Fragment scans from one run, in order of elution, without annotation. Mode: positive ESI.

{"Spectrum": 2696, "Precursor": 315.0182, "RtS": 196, "mz": [256.9726, 232.9343, 166.0630, 149.1149, 148.1400, 123.0656, 121.8696, 112.0250, 98.9790, 40.9110], "int": [100, 50, 17, 17, 17, 17, 34, 17, 84, 17]}

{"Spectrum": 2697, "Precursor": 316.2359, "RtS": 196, "mz": [256.9748, 232.9343, 196.9481, 136.0638, 98.9804, 86.0975, 84.0663, 72.0879, 66.0155, 44.0533], "int": [50, 50, 50, 50, 25, 100, 25, 25, 25, 25]}

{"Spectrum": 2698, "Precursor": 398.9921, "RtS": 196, "mz": [340.9341, 256.9726, 214.9604, 201.1993, 175.1598, 107.9382, 98.9748, 85.1016, 71.0891, 57.9527], "int": [16, 100, 16, 16, 16, 8, 16, 8, 8, 8]}

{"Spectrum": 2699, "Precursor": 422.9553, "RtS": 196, "mz": [336.9600, 296.9574, 256.9771, 188.0514, 179.0875, 172.2130, 151.1727, 144.1863, 59.0631, 46.9394], "int": [100, 100, 100, 50, 50, 50, 50, 50, 50, 50]}

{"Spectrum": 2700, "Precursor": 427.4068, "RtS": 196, "mz": [427.4027, 410.3756, 338.3571, 161.1342, 104.1151, 84.0830, 76.9546, 73.0529, 68.9524, 53.0303], "int": [100, 67, 67, 67, 33, 33, 33, 33, 33, 33]}

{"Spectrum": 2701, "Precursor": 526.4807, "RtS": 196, "mz": [526.4770, 410.3784, 407.8457, 168.0174, 136.0622, 99.1174, 95.9338, 92.8995, 57.0713, 51.9774], "int": [100, 50, 50, 25, 25, 25, 25, 25, 50, 25]}

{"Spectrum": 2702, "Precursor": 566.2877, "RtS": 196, "mz": [481.0475, 333.1758, 321.1401, 262.1302, 229.1320, 220.2489, 174.0622, 158.1210, 153.8402, 120.0843], "int": [100, 100, 100, 100, 100, 100, 100, 50, 50, 100]}

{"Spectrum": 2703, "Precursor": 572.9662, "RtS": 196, "mz": [537.1851, 414.9864, 284.3174, 256.9793, 179.0837, 176.1992, 175.8319, 174.0511, 156.1409, 125.8501], "int": [50, 100, 50, 50, 25, 25, 25, 25, 25, 50]}

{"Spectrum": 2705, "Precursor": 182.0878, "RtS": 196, "mz": [141.0444, 137.0523, 112.0532, 111.0054, 99.9825, 98.9775, 83.0014, 71.9543, 56.9651, 54.9853], "int": [8, 8, 8, 8, 97, 100, 37, 8, 8, 15]}

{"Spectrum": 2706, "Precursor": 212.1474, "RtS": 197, "mz": [99.9825, 98.9775, 98.0749, 97.0671, 89.0631, 86.0583, 71.0653, 69.0761, 57.0447, 45.0343], "int": [40, 80, 100, 40, 40, 20, 20, 20, 80, 40]}

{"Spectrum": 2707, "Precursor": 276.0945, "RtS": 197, "mz": [213.1221, 98.9803, 98.0722, 87.0140, 86.0049, 82.0630, 79.0534, 76.0217, 58.9972, 58.0671], "int": [100, 67, 33, 67, 33, 33, 33, 33, 67, 33]}

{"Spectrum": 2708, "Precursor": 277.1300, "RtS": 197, "mz": [157.0465, 140.0248, 120.0873, 109.1049, 103.0552, 98.9775, 85.0263, 84.0456, 76.0462, 56.0492], "int": [26, 18, 100, 18, 9, 49, 9, 35, 26, 18]}

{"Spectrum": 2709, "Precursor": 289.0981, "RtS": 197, "mz": [136.0834, 127.0906, 120.0811, 109.9949, 107.8651, 98.9803, 95.0671, 89.8993, 81.9637, 71.0523], "int": [100, 50, 50, 50, 50, 50, 50, 50, 50, 50]}

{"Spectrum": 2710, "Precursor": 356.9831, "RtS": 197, "mz": [298.0042, 274.9522, 257.9736, 256.9813, 238.9286, 229.8940, 214.9602, 98.9761, 97.0768, 69.0843], "int": [50, 50, 50, 25, 25, 25, 100, 50, 25, 25]}

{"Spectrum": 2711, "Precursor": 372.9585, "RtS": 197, "mz": [312.9273, 256.9723, 214.9644, 150.1737, 136.0719, 123.0562, 98.9789, 97.9149, 89.9260, 80.9502], "int": [100, 67, 100, 33, 33, 33, 67, 33, 33, 33]}

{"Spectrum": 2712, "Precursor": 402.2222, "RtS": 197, "mz": [229.1680, 166.1679, 146.0705, 139.9483, 116.0741, 113.0985, 98.0666, 86.0975, 85.0172, 70.0666], "int": [9, 4, 9, 4, 45, 4, 4, 100, 4, 9]}

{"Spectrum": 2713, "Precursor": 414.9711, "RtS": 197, "mz": [283.1335, 256.9678, 122.0775, 116.0725, 98.9803, 90.9136, 89.9860, 86.0975, 59.0609, 46.0691], "int": [16, 100, 8, 8, 8, 8, 8, 8, 8, 8]}

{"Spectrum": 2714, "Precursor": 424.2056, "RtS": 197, "mz": [424.2094, 327.1642, 261.1343, 256.9678, 239.1611, 214.0649, 173.8193, 156.0670, 86.1014, 59.9792], "int": [100, 30, 20, 20, 10, 10, 10, 10, 10, 10]}

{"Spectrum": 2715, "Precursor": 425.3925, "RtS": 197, "mz": [276.1327, 275.3206, 248.8927, 234.9590, 213.0831, 201.8995, 147.0147, 89.0631, 60.0870, 59.0544], "int": [100, 100, 100, 100, 100, 100, 100, 100, 100, 100]}

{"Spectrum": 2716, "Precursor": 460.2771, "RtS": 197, "mz": [127.1096, 101.8517, 96.1168, 87.0783, 86.1001, 74.9679, 71.1009, 63.9660, 59.0630, 55.9356], "int": [33, 33, 33, 33, 33, 33, 33, 33, 100, 33]}

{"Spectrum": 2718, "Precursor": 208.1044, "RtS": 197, "mz": [193.1461, 192.1455, 178.1276, 123.0718, 103.0052, 93.0404, 91.0583, 84.9978, 73.0204, 72.1034], "int": [100, 60, 40, 40, 40, 20, 20, 40, 20, 20]}

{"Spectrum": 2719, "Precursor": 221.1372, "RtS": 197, "mz": [208.1738, 193.1481, 102.9696, 81.0539, 79.0572, 72.0795, 68.0346, 62.9818, 59.0479, 56.0513], "int": [75, 50, 75, 25, 50, 25, 25, 50, 50, 100]}

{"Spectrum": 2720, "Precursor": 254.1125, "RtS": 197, "mz": [165.0592, 147.0488, 136.0801, 123.0484, 119.0500, 91.0597], "int": [4, 4, 100, 8, 16, 10]}

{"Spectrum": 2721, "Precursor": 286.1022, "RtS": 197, "mz": [269.1111, 166.0556, 136.0784, 95.0273, 91.0516, 81.0729, 79.0534, 69.0749, 46.0663, 45.0390], "int": [40, 40, 100, 20, 20, 20, 20, 20, 20, 20]}

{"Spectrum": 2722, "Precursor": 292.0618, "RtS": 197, "mz": [223.9747, 217.0795, 190.8910, 171.9990, 155.9073, 152.0256, 145.0955, 138.8863, 130.9890, 121.0347], "int": [100, 100, 100, 100, 100, 100, 100, 100, 100, 100]}

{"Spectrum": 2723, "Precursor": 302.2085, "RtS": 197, "mz": [202.1132, 172.9477, 145.0532, 102.9696, 98.9733, 86.0962, 85.0328, 71.0867, 44.0504, 43.0562], "int": [100, 46, 46, 31, 46, 62, 31, 46, 31, 31]}

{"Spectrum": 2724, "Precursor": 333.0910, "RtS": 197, "mz": [213.1180, 204.0358, 202.1092, 201.7856, 192.0344, 174.0324, 168.0591, 109.1079, 86.0831, 84.0726], "int": [25, 50, 25, 25, 50, 100, 25, 25, 25, 25]}

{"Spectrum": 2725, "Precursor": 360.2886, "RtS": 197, "mz": [360.2840, 258.9767, 214.9602, 196.9499, 116.0559, 109.8623, 86.0909, 85.0302, 70.0666, 46.0577], "int": [60, 60, 80, 40, 20, 20, 20, 100, 20, 20]}

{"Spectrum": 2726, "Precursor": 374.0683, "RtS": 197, "mz": [314.0321, 270.0087, 248.0709, 230.0517, 214.9767, 204.0378, 192.0422, 174.0231, 107.0479, 103.0494], "int": [50, 50, 100, 50, 50, 75, 75, 100, 25, 50]}

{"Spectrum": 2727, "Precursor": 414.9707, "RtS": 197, "mz": [283.1382, 274.9849, 265.1215, 256.9678, 190.0570, 154.0423, 139.0851, 136.1211, 123.0577, 89.0167], "int": [10, 10, 10, 100, 5, 5, 5, 5, 5, 5]}

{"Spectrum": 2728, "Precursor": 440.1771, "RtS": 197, "mz": [316.9477, 304.9193, 298.9706, 298.0333, 296.9861, 285.9094, 256.9723, 249.2254, 173.0475, 90.0647], "int": [10, 10, 10, 10, 10, 10, 100, 10, 10, 10]}

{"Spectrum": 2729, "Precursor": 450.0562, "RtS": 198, "mz": [256.9656, 251.2507, 226.8612, 208.7785, 150.8220, 115.9348, 100.8825, 98.9705, 89.9740, 80.9313], "int": [100, 50, 50, 50, 50, 50, 50, 50, 50, 50]}

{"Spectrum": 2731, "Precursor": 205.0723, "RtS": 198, "mz": [159.0626, 149.0308, 132.0497, 131.0648, 102.0377, 86.9931, 85.0134, 58.9972, 57.9869, 44.0607], "int": [72, 19, 29, 29, 39, 19, 100, 19, 19, 10]}

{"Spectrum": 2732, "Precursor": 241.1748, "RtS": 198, "mz": [98.9776, 54.9853], "int": [100, 4]}

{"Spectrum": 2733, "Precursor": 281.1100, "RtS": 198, "mz": [263.1848, 198.9848, 194.9336, 152.9195, 151.0328, 150.0293, 138.9610, 136.0687, 98.9762, 57.0734], "int": [13, 32, 13, 13, 13, 13, 13, 76, 100, 13]}

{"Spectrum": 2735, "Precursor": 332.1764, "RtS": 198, "mz": [229.1512, 212.1223, 195.0926, 173.1327, 154.1262, 136.0622, 98.9888, 86.1002, 85.0316, 60.0446], "int": [33, 44, 33, 100, 44, 90, 33, 33, 33, 22]}

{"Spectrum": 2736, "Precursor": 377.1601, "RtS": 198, "mz": [377.1604, 359.1409, 256.9748, 243.0938, 198.0759, 172.0969, 99.0489, 71.0500, 69.0329, 57.0352], "int": [77, 7, 30, 100, 6, 6, 7, 4, 6, 6]}

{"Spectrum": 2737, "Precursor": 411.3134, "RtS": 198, "mz": [377.1604, 282.1178, 270.2908, 243.1004, 150.1102, 126.0031, 116.1196, 103.0995, 75.0568, 59.0631], "int": [100, 67, 100, 100, 33, 67, 33, 33, 33, 33]}

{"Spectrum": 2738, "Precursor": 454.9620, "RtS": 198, "mz": [438.7207, 372.9554, 346.1150, 312.9276, 214.9666, 161.9827, 138.1355, 132.1708, 130.9120, 119.9226], "int": [67, 67, 67, 67, 100, 33, 33, 33, 33, 33]}

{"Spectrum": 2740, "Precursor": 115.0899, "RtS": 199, "mz": [72.0820, 70.0678, 68.0509, 55.0552], "int": [3, 100, 7, 3]}

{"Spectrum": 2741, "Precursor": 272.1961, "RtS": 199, "mz": [136.0671, 129.0981, 111.0840, 85.0303, 70.0643, 69.0551, 60.0805, 58.0693, 55.0562, 54.9155], "int": [14, 9, 9, 100, 9, 5, 5, 5, 9, 5]}

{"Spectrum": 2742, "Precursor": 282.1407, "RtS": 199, "mz": [240.9970, 223.9855, 199.9911, 137.0673, 136.0654, 134.0989, 98.9776, 85.0303, 59.0534, 45.0363], "int": [29, 11, 7, 7, 31, 7, 100, 11, 7, 7]}

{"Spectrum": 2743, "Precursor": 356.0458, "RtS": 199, "mz": [342.9326, 314.9670, 296.9646, 274.9712, 256.9748, 214.9666, 136.0654, 127.0068, 98.9776, 59.0609], "int": [10, 10, 10, 10, 100, 10, 10, 5, 37, 10]}

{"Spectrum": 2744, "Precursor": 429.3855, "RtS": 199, "mz": [256.9681, 169.7890, 167.8407, 155.0628, 146.9927, 136.0622, 135.1408, 128.9257, 116.0757, 112.9268], "int": [100, 50, 50, 50, 50, 100, 50, 50, 50, 50]}

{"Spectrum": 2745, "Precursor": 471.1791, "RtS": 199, "mz": [471.1856, 411.0193, 223.0589, 218.7498, 213.2352, 210.9143, 184.0813, 173.9992, 168.0083, 158.1953], "int": [100, 10, 5, 5, 10, 5, 5, 5, 5, 5]}

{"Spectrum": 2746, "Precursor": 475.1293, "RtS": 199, "mz": [471.1917, 415.1095, 414.9749, 385.0811, 341.0717, 316.0929, 256.9771, 214.9584, 131.1629, 99.0587], "int": [20, 20, 20, 20, 20, 20, 100, 20, 10, 20]}

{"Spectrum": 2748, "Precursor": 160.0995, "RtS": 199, "mz": [114.0376, 106.0658, 99.9812, 72.0820, 68.0486, 58.9962, 57.0575, 56.0503, 55.0562, 43.0185], "int": [6, 8, 6, 100, 4, 4, 6, 4, 19, 4]}

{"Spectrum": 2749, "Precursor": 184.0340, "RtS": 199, "mz": [124.0310, 111.0070, 101.9511, 101.0125, 84.9992, 84.0817, 83.0002, 72.0820, 71.9520, 57.9848], "int": [6, 68, 31, 32, 8, 5, 100, 3, 3, 3]}

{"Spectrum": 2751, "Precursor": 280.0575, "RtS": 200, "mz": [262.1940, 202.0575, 201.0559, 198.0561, 150.0293, 149.0240, 101.0634, 98.9776, 58.0758, 57.0702], "int": [21, 14, 5, 4, 100, 60, 4, 8, 4, 16]}

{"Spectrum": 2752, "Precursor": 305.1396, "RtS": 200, "mz": [287.0944, 280.3456, 223.0589, 213.8143, 202.9715, 178.9033, 150.0362, 146.9246, 107.0931, 46.0682], "int": [67, 67, 67, 67, 67, 67, 67, 100, 67, 100]}

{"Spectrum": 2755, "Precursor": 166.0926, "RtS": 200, "mz": [120.0813, 112.0042, 111.0085, 105.0724, 103.0567, 91.0558, 84.0019, 83.0002, 42.0169, 40.0108], "int": [74, 48, 10, 10, 25, 15, 100, 44, 5, 10]}

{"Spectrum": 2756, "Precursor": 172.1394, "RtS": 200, "mz": [155.0593, 145.0855, 83.9980, 83.0002, 81.0718, 67.0633, 60.0816, 59.0728, 58.0651, 43.0563], "int": [100, 100, 100, 100, 100, 50, 100, 100, 100, 50]}

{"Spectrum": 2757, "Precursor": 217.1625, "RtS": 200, "mz": [155.0733, 127.0781, 115.9622, 111.0455, 98.9776, 82.0300, 74.9339, 72.0832, 56.0492, 55.0562], "int": [4, 4, 4, 10, 32, 6, 4, 100, 4, 18]}

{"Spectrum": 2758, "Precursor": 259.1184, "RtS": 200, "mz": [227.1368, 120.0828, 118.0708, 110.9788, 110.0613, 100.9814, 98.9734, 98.0709, 72.0844, 54.0112], "int": [38, 38, 19, 19, 19, 38, 100, 19, 38, 19]}

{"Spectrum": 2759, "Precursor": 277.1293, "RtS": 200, "mz": [194.9101, 172.0803, 157.0484, 140.0183, 123.0594, 120.0890, 112.0489, 98.9776, 93.0554, 76.0414], "int": [40, 40, 60, 40, 40, 80, 20, 100, 20, 100]}

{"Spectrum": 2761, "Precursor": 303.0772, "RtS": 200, "mz": [275.9485, 200.0429, 166.0938, 130.0547, 120.0843, 102.0576, 67.9826, 62.9830, 60.0468, 59.0599], "int": [16, 16, 16, 16, 100, 16, 8, 16, 24, 8]}

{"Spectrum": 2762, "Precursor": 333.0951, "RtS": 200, "mz": [285.0264, 256.1758, 214.9626, 86.0337, 85.0303, 69.0727, 67.0564, 61.0924, 60.0816, 59.0610], "int": [37, 37, 37, 74, 100, 18, 18, 18, 37, 37]}

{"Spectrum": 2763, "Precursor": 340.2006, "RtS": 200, "mz": [257.9761, 256.9704, 240.9949, 166.0920, 130.0531, 120.0828, 102.0590, 98.9776, 60.0468, 46.0654], "int": [8, 8, 6, 74, 8, 100, 11, 8, 8, 27]}

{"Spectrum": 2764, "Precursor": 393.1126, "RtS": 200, "mz": [376.2767, 325.0607, 303.0844, 285.0715, 259.0834, 204.0380, 200.0468, 166.1010, 120.0843, 83.0155], "int": [57, 29, 43, 29, 100, 72, 29, 29, 57, 14]}

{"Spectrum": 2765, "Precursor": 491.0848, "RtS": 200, "mz": [401.0514, 376.2686, 303.0746, 259.0902, 176.0015, 172.2223, 121.0194, 100.0613, 92.0603, 52.9781], "int": [100, 17, 17, 17, 9, 9, 9, 9, 9, 9]}

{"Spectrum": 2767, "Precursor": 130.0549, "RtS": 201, "mz": [103.0609, 83.0398, 79.0135, 77.0409, 71.0322, 70.0690, 60.0380, 57.0447, 56.0513, 41.0433], "int": [67, 33, 33, 100, 33, 100, 33, 33, 33, 33]}

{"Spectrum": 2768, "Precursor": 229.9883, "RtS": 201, "mz": [132.9150, 130.0707, 126.0677, 121.1044, 114.9534, 106.9723, 98.9719, 84.0817, 57.0617, 46.0654], "int": [50, 50, 50, 50, 50, 50, 50, 100, 50, 50]}

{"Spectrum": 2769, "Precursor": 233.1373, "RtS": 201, "mz": [233.1359, 187.1293, 170.1041, 160.1189, 103.0581, 91.0571, 79.0572, 68.0486, 65.0405, 56.9651], "int": [16, 100, 10, 10, 10, 7, 7, 7, 7, 7]}

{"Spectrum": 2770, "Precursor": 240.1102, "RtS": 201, "mz": [240.1076, 187.1274, 180.9712, 138.9576, 103.0552, 99.9826, 98.9817, 73.0324, 57.0712, 45.0362], "int": [100, 12, 12, 12, 6, 18, 18, 6, 6, 6]}

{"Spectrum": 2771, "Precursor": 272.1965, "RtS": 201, "mz": [172.9459, 144.1053, 111.0809, 85.0289, 83.0872, 75.0349, 71.0855, 60.0827, 57.0362, 55.0541], "int": [6, 6, 6, 100, 9, 3, 3, 9, 3, 3]}

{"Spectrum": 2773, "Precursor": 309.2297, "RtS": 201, "mz": [309.2292, 227.0117, 183.0074, 136.0670, 122.0729, 86.0401, 59.0598, 52.0047, 42.0351, 40.9623], "int": [39, 16, 16, 31, 16, 8, 100, 8, 8, 16]}

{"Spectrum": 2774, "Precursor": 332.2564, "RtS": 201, "mz": [332.2528, 159.0342, 153.1315, 145.0516, 85.0315, 69.0714, 60.0805], "int": [9, 4, 4, 10, 100, 6, 7]}

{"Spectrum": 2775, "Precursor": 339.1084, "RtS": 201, "mz": [274.9897, 256.9747, 214.9583, 98.9775], "int": [5, 100, 6, 34]}

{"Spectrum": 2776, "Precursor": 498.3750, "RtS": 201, "mz": [351.9436, 274.9920, 256.9725, 254.9668, 214.9624, 207.2119, 184.0793, 146.1284, 104.1051, 98.9733], "int": [21, 11, 100, 11, 21, 11, 11, 11, 11, 32]}

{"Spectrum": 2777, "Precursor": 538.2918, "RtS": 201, "mz": [417.0500, 338.9854, 283.0580, 282.0611, 281.0635, 277.1263, 223.0735, 221.0964, 147.0745, 101.0746], "int": [100, 67, 67, 100, 67, 67, 67, 67, 67, 67]}

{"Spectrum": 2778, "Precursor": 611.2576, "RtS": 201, "mz": [578.1382, 356.0844, 355.0933, 317.1180, 195.9375, 160.0175, 89.0605, 66.9770, 50.0253, 45.0183], "int": [50, 100, 100, 50, 25, 25, 25, 25, 25, 25]}

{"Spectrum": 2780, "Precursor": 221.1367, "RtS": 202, "mz": [204.1202, 189.0954, 177.1705, 103.0524, 98.9789, 96.9799, 86.9708, 78.9236, 62.9885, 56.0481], "int": [50, 50, 50, 50, 50, 50, 50, 43, 50, 100]}

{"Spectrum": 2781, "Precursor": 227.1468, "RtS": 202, "mz": [191.1203, 149.1148, 135.0950, 126.0235, 113.0044, 103.0053, 97.0547, 88.0765, 84.9965, 81.0464], "int": [100, 100, 67, 67, 67, 67, 33, 33, 67, 33]}

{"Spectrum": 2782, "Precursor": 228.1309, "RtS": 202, "mz": [112.0562, 111.0780, 98.9789, 95.0836, 93.0730, 84.9939, 78.8786, 71.9555, 70.0631, 65.9002], "int": [100, 33, 67, 33, 33, 33, 33, 33, 33, 33]}

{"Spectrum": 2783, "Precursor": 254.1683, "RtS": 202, "mz": [124.9813, 120.0843, 112.9237, 112.0562, 105.0723, 103.0552, 88.0422, 69.8962, 61.0309, 45.0362], "int": [6, 100, 12, 6, 6, 24, 6, 6, 6, 6]}

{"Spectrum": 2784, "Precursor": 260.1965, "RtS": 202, "mz": [98.9761, 85.0302, 60.0816], "int": [4, 100, 5]}

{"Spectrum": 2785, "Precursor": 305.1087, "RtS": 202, "mz": [144.1053, 98.9789, 85.0315], "int": [8, 8, 100]}

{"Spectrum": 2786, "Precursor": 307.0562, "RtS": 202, "mz": [225.0151, 204.9966, 183.0169, 175.0091, 159.0324, 156.9445, 154.1035, 115.8396, 98.9775, 42.9871], "int": [100, 17, 17, 52, 8, 8, 8, 8, 17, 8]}

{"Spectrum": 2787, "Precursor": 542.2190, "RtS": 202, "mz": [542.2128, 274.9967, 167.0532, 166.0683, 162.0954, 154.1174, 149.9397, 141.1363, 129.9954, 118.9013], "int": [100, 19, 9, 9, 9, 9, 9, 9, 9, 9]}

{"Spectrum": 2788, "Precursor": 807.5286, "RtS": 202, "mz": [807.5245, 803.5238, 680.9022, 622.5861, 542.2029, 455.2248, 231.9444, 228.8661, 184.0755, 181.1717], "int": [100, 36, 36, 36, 36, 36, 36, 36, 54, 18]}

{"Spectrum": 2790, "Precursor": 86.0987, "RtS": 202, "mz": [71.0773, 70.0679, 58.0694, 56.0524, 54.0711, 45.0580, 44.0132, 43.0286, 42.0378, 41.0244], "int": [60, 80, 40, 100, 20, 20, 20, 20, 20, 20]}

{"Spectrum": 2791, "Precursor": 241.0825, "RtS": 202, "mz": [154.0461, 98.9776], "int": [5, 100]}

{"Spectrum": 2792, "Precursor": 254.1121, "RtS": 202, "mz": [154.0495, 120.0844, 116.9875, 98.9776, 88.0410, 81.9587, 73.9228, 60.9387, 59.0480, 57.0692], "int": [13, 62, 6, 100, 6, 6, 6, 6, 6, 6]}

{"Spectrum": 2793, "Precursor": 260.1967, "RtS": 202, "mz": [85.0303, 60.0828], "int": [100, 3]}

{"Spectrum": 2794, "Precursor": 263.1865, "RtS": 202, "mz": [104.9947, 85.0303, 60.0828], "int": [6, 100, 5]}

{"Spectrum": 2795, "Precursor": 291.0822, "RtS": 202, "mz": [159.0326], "int": [100]}

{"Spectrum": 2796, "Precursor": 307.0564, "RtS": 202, "mz": [246.8708, 243.0217, 225.0174, 175.0111, 159.0308, 97.0811, 86.0754, 85.0990, 82.9912, 65.0327], "int": [10, 10, 52, 75, 100, 10, 5, 5, 10, 5]}

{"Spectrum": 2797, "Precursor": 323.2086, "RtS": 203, "mz": [259.0043, 246.0280, 240.9993, 196.9443, 194.1301, 180.9865, 116.9891, 104.9961, 98.9776, 73.0758], "int": [9, 4, 100, 4, 4, 4, 4, 6, 53, 4]}

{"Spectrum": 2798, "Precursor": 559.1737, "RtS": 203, "mz": [291.0801, 159.0343], "int": [100, 29]}

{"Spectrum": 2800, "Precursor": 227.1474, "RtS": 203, "mz": [227.1474, 168.1432, 149.1150, 135.0968, 117.0696, 115.0093, 96.0867, 81.0262, 70.0667, 54.9104], "int": [100, 67, 67, 100, 67, 67, 67, 33, 67, 33]}

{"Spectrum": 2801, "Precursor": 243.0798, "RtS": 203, "mz": [197.0744, 156.0445, 143.0076, 139.0125, 119.0747, 118.0662, 102.9726, 100.9772, 98.9776, 42.0360], "int": [18, 100, 18, 18, 18, 26, 18, 26, 55, 9]}

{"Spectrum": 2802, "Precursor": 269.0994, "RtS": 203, "mz": [137.0509], "int": [100]}

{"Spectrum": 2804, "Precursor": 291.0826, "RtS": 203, "mz": [159.0326], "int": [100]}

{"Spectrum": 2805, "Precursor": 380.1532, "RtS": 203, "mz": [303.0870, 256.9727, 159.0326, 137.0493, 112.0667, 103.0610, 81.8837, 72.0868, 68.0255, 59.0534], "int": [8, 67, 100, 27, 22, 4, 4, 4, 4, 4]}

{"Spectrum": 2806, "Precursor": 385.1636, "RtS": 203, "mz": [256.9772, 230.9120, 137.0493, 117.0727, 112.0682, 82.9490, 81.0161, 75.0556, 61.9910, 58.0405], "int": [100, 67, 100, 67, 33, 33, 33, 67, 33, 33]}

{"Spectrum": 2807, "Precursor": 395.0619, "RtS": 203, "mz": [159.0361, 127.1019, 110.0761, 85.0770], "int": [3, 100, 7, 10]}

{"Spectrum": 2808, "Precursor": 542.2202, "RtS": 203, "mz": [542.2199, 479.3448, 332.9965, 331.8741, 250.9215, 145.8110, 127.1035, 100.8657, 85.0796, 75.0228], "int": [40, 16, 16, 8, 8, 8, 100, 8, 8, 8]}

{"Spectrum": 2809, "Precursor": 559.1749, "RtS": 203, "mz": [291.0801, 159.0343], "int": [100, 32]}

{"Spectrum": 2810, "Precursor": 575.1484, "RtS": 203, "mz": [488.9648, 483.9774, 470.9236, 307.0586, 291.0826, 175.0092, 159.0326], "int": [3, 3, 3, 100, 65, 6, 11]}

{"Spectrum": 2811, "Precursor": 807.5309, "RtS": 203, "mz": [807.5413, 622.9935, 581.5975, 307.0562, 199.9118, 195.9712, 184.0871, 151.1521, 124.9940, 97.8776], "int": [100, 50, 50, 100, 25, 25, 25, 25, 25, 25]}

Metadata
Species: Homo sapiens
Acquired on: ABI Sciex 6600 TripleTOF
Study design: Untargeted metabolomics of MCF-7 breast cancer cells comparing control cells with YEATS4 knockdown cells. The study tests how this histone crotonylation reader affects fatty acid metabolism. Pooled QC samples were also run.
Strain: MCF-7
Genotype: wild type
Material: breast cancer cells
This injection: chromatography: Reversed phase; ACQUITY UPLC BEH Amide (100 x 2.1mm,1.7um)
Project: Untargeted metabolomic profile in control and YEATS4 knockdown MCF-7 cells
